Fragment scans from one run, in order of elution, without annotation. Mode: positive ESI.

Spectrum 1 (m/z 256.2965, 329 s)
STRONG [10-100%]: 80.9464 234.9435 240.0911 187.0265 239.1470 191.0075 236.9452 226.2882

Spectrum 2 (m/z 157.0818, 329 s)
STRONG [10-100%]: 157.0831 124.9718 134.9393
WEAK [0-10%]: 110.0181

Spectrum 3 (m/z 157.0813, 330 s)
STRONG [10-100%]: 157.0829
WEAK [0-10%]: 102.9693

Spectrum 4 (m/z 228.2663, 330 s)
STRONG [10-100%]: 228.2683
WEAK [0-10%]: 191.9412 154.0177 170.9585 120.9236

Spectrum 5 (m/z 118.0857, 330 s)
STRONG [10-100%]: 118.0864 96.5041

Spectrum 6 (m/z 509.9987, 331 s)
STRONG [10-100%]: 507.5002 498.4932 451.4956 297.2108 508.0014 284.8638 337.8875 508.0423 129.0914 166.0912

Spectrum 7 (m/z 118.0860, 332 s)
STRONG [10-100%]: 118.0852 114.5264

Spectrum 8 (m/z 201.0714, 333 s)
STRONG [10-100%]: 201.0723 186.0907
WEAK [0-10%]: 168.9248

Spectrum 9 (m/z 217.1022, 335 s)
STRONG [10-100%]: 217.1046
WEAK [0-10%]: 109.0987 183.1377

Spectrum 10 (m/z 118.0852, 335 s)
STRONG [10-100%]: 118.0853 82.0150

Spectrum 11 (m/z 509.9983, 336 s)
STRONG [10-100%]: 507.5023 133.0869 498.4922 498.9868 442.4826 504.5940 506.9847 274.8586 233.0779 325.2131

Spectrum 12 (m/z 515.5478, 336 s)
STRONG [10-100%]: 258.2758 515.5450 507.4914 259.2793 187.1334 370.8938 460.2560 147.1007 483.7899
WEAK [0-10%]: 507.5393

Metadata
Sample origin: Homo sapiens
Acquired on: maXis
Study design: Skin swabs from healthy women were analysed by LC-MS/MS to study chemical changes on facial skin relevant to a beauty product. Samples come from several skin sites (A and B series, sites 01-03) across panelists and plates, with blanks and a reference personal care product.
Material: facial skin swab
Extract: ethanol-water 1:1
Method: C18 reverse phase, ESI positive, maXis
Clinical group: healthy
Dataset: Shiseido skin samples
Accession: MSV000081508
